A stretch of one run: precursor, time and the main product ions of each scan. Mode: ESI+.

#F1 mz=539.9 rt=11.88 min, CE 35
m/z	I(rel)
445.9	13
522.8	100
523.9	11

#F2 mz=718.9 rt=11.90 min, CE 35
m/z	I(rel)
604.1	5
605.1	14
607.0	5
625.0	5
701.0	100

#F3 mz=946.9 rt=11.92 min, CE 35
m/z	I(rel)
759.0	4
760.1	4
815.0	100
816.2	5
832.0	7
832.8	22
850.6	6
852.2	22
853.0	32
858.0	9
867.4	7
868.0	8
870.5	12
884.8	4
890.0	19
894.6	8
900.0	5
915.4	12
928.4	20
929.1	34
937.7	4
938.7	4

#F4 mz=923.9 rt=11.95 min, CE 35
m/z	I(rel)
674.5	3
735.1	5
757.2	4
770.3	5
791.2	6
800.3	6
809.0	100
810.0	26
819.2	5
826.9	16
827.7	3
829.0	37
829.8	10
831.9	5
840.2	5
857.5	15
876.3	8
888.4	3
904.9	37
905.8	6
906.4	7
923.6	6

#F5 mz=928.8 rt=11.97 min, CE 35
m/z	I(rel)
813.7	4
814.5	3
815.1	7
834.8	4
910.8	100
911.9	17
928.7	17

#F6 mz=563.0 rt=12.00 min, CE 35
m/z	I(rel)
545.0	100
562.9	5

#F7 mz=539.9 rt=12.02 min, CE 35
m/z	I(rel)
445.9	9
446.9	4
522.8	100
523.9	12
539.8	4

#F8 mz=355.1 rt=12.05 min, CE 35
m/z	I(rel)
267.0	100
285.0	16
337.0	28
339.1	4
355.0	5

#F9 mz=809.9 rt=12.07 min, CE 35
m/z	I(rel)
696.0	6
697.1	8
717.0	14
765.9	4
774.9	7
792.1	94
792.9	100
809.7	19

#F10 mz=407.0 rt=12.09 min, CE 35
m/z	I(rel)
293.0	100

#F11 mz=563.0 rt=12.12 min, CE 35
m/z	I(rel)
545.0	100
562.9	5

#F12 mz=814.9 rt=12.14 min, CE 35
m/z	I(rel)
607.0	19
701.0	61
721.0	100

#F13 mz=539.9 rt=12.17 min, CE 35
m/z	I(rel)
445.8	15
522.2	16
522.8	100
523.8	15
540.1	6

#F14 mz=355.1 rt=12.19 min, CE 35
m/z	I(rel)
267.0	100
284.9	16
337.0	28
339.1	4
355.1	4

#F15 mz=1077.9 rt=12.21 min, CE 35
m/z	I(rel)
776.8	14
797.1	17
798.2	14
817.9	4
869.1	5
884.8	7
946.2	16
961.2	7
961.8	12
962.9	97
964.2	61
981.8	10
982.8	100
984.0	23
1007.0	8
1018.4	6
1031.0	13
1034.6	5
1051.3	14
1057.2	4
1059.1	48
1059.9	28

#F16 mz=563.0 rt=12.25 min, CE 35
m/z	I(rel)
545.0	100
563.0	4

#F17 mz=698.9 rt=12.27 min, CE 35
m/z	I(rel)
585.0	100
604.4	8
605.1	17
681.1	8

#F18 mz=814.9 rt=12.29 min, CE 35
m/z	I(rel)
607.0	19
701.0	64
721.0	100

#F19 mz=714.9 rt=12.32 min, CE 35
m/z	I(rel)
600.9	100
621.0	13

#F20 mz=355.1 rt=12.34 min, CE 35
m/z	I(rel)
267.0	100
285.0	18
337.0	31
339.2	4
355.2	5

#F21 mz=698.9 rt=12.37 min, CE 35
m/z	I(rel)
585.2	100
604.5	8
605.1	13
681.2	5

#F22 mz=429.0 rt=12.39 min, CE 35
m/z	I(rel)
293.1	100
315.0	35
333.0	4
335.0	8
341.1	19

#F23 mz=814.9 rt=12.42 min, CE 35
m/z	I(rel)
607.0	21
701.0	69
721.0	100

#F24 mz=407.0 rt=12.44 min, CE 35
m/z	I(rel)
293.0	100

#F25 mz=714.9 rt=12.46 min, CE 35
m/z	I(rel)
601.0	100
621.0	14

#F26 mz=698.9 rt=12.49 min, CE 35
m/z	I(rel)
585.0	100
604.0	4
605.0	12
681.1	5

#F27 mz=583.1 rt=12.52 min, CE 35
m/z	I(rel)
566.1	100

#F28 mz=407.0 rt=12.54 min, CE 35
m/z	I(rel)
293.0	100

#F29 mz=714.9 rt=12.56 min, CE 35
m/z	I(rel)
600.4	17
601.0	100
621.0	17
697.0	4

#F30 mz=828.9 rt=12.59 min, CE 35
m/z	I(rel)
655.3	8
693.5	7
694.3	10
697.1	9
703.1	7
713.9	44
715.0	51
734.1	7
735.1	42
756.0	17
763.1	8
766.7	6
771.0	5
772.1	9
783.0	13
793.2	8
809.1	6
810.3	100
811.1	67
812.0	11
818.7	5
819.7	10

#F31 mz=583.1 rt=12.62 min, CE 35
m/z	I(rel)
565.2	3
566.2	100

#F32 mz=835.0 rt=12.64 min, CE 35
m/z	I(rel)
607.2	19
721.0	100

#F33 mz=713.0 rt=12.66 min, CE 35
m/z	I(rel)
535.4	5
572.0	7
598.3	22
599.2	75
604.1	4
609.1	7
615.1	7
617.2	4
618.9	15
622.7	13
633.3	8
640.3	4
644.3	5
656.0	19
656.6	6
667.2	6
676.8	11
690.8	9
694.9	100
696.1	17
704.2	7
712.8	11

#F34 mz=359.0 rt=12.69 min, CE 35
m/z	I(rel)
264.8	6
268.2	9
269.1	15
270.0	18
271.1	7
287.0	4
287.9	4
315.1	12
327.1	14
341.0	100
342.3	5
343.1	3
359.1	3

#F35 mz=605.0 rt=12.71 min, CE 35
m/z	I(rel)
427.1	5
498.2	100
511.0	7
514.2	5
585.2	36
586.5	4
587.1	28
588.1	84

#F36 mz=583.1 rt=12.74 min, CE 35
m/z	I(rel)
566.1	100

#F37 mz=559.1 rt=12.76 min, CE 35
m/z	I(rel)
291.2	50
445.0	36
463.0	9
465.0	100
540.8	5
550.0	5

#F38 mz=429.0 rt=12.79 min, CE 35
m/z	I(rel)
293.1	100
315.0	34
333.1	4
335.1	6
341.1	26
358.4	3

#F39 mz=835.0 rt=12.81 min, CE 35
m/z	I(rel)
607.1	17
720.9	100
817.0	3

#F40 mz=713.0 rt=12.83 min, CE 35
m/z	I(rel)
490.5	5
517.1	6
535.2	9
580.6	7
581.8	5
589.9	6
598.2	15
599.2	78
615.1	18
618.9	22
623.1	8
633.5	8
655.9	10
677.3	13
686.0	6
687.2	5
693.3	12
694.5	23
695.1	100
696.1	20
712.7	7
713.3	6

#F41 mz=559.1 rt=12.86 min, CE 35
m/z	I(rel)
291.1	100
445.1	26
463.0	6
465.1	75
541.0	4
549.3	3

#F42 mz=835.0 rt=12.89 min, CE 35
m/z	I(rel)
607.2	17
721.0	100

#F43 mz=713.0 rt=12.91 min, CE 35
m/z	I(rel)
530.1	8
535.1	6
572.0	10
594.0	7
598.3	24
599.1	88
603.5	5
614.9	7
618.9	20
640.0	5
642.1	14
656.1	7
666.9	10
667.8	7
669.4	6
677.1	5
693.2	8
694.2	27
695.1	100
696.1	17
702.6	5
703.6	14

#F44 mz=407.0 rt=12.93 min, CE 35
m/z	I(rel)
293.0	100

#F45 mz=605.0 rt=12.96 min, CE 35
m/z	I(rel)
427.1	5
429.1	5
498.1	100
514.1	5
585.1	30
587.1	14
588.3	90

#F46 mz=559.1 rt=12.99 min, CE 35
m/z	I(rel)
291.1	100
445.1	10
465.0	35
549.9	3

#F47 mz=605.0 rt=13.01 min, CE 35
m/z	I(rel)
427.1	4
429.1	3
498.2	100
514.1	4
585.1	32
586.4	4
587.3	16
588.2	76

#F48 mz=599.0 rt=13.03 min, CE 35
m/z	I(rel)
417.2	3
423.1	4
490.1	5
492.0	53
493.1	4
508.3	6
509.1	15
526.1	4
564.2	4
580.4	3
581.3	21
582.1	100

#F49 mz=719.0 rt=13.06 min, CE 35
m/z	I(rel)
604.3	4
605.2	70
607.3	5
610.3	3
621.1	31
622.1	12
623.2	4
624.9	9
646.2	3
683.2	8
684.2	5
701.0	100
702.1	23

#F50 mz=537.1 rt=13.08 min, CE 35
m/z	I(rel)
292.9	22
402.8	28
418.9	9
422.0	22
437.3	13
439.1	12
443.0	14
455.5	11
457.0	17
460.9	10
480.0	29
500.0	16
501.0	17
503.5	12
517.0	13
518.0	22
519.1	100
520.1	34
521.1	37
527.1	45
528.1	68
529.1	11

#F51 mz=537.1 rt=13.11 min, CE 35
m/z	I(rel)
403.1	38
422.9	16
439.0	13
443.0	13
446.1	20
448.2	9
451.3	11
456.6	11
465.9	17
490.3	19
491.0	10
492.2	10
493.0	9
499.7	12
500.7	9
502.4	10
518.2	16
518.9	100
519.8	33
520.9	20
527.5	31
528.4	36

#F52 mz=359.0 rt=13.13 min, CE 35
m/z	I(rel)
175.3	3
268.0	6
269.1	20
270.1	21
271.1	11
286.7	3
287.9	3
315.2	14
323.1	7
327.0	10
341.0	100
342.1	3
342.9	3
344.6	3
358.8	9

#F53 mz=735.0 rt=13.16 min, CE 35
m/z	I(rel)
621.2	100
628.1	6
717.1	6

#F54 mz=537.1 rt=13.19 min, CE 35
m/z	I(rel)
292.9	20
394.6	11
403.2	56
423.1	11
434.6	10
439.5	12
447.0	9
457.1	26
458.3	8
473.4	11
481.7	8
493.2	21
497.4	8
506.8	9
507.8	9
516.4	12
518.5	85
519.2	100
520.1	19
520.9	14
527.8	70
528.8	21

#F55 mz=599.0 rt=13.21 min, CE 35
m/z	I(rel)
417.1	3
423.2	5
490.1	5
491.3	5
492.2	48
493.1	4
508.2	5
509.1	15
526.1	6
564.2	4
581.2	27
582.1	100

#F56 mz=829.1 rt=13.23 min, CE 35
m/z	I(rel)
560.8	4
715.0	22
729.3	4
730.6	6
731.3	4
737.9	5
756.0	3
771.5	9
783.1	8
793.2	8
802.7	3
809.0	14
810.3	40
811.0	100
811.9	12
819.2	8

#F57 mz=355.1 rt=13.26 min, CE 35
m/z	I(rel)
267.0	100
269.1	3
284.9	17
337.2	7
339.2	5

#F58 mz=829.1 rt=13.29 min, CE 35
m/z	I(rel)
560.3	4
694.4	8
714.4	3
715.0	14
729.8	3
731.0	5
737.8	4
740.3	4
762.7	7
768.0	7
774.1	4
791.5	8
792.9	19
809.2	22
810.4	44
811.1	100
812.1	16
819.0	4
819.9	5

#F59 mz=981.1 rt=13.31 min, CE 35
m/z	I(rel)
693.9	3
707.4	4
710.4	5
738.9	3
753.1	4
767.1	5
866.9	4
883.0	8
891.5	4
893.1	4
902.7	5
907.7	5
925.6	4
935.2	12
943.1	8
944.4	4
945.3	17
954.2	4
961.1	17
962.3	38
963.2	100
966.2	4

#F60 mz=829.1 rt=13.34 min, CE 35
m/z	I(rel)
560.2	9
599.2	4
714.5	6
715.1	8
730.4	5
731.2	4
742.8	4
783.2	8
784.9	5
792.5	7
793.2	10
795.2	6
798.6	3
799.4	4
802.0	3
808.3	4
809.3	19
810.5	26
811.1	100
812.0	11
813.8	4
819.8	5

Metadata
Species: Homo sapiens
MS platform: Thermo LTQ XL
Study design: In-gel proteomic characterization of pooled exercise-induced sweat to deepen coverage of the sweat protein content. Pooled sweat was separated on two SDS-PAGE gels with different loading (peptide-based vs protein-based), and gel slices were analysed.
Preparation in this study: Sweat pooled, frozen, lyophilized; SDS-PAGE in 2 gels (175 ug peptides or 2 ug protein), slices excised, in-gel digested, reversed-phase nanoLC-MS/MS (Easy-Spray PepMap) on LTQ XL.
Treatment: exercise on treadmill
Method: gel loaded with 2ug_Protein
Fraction: gel slice M
Material: sweat
Study: The in-gel proteomic characterization of exercise-induced sweat - (part III)
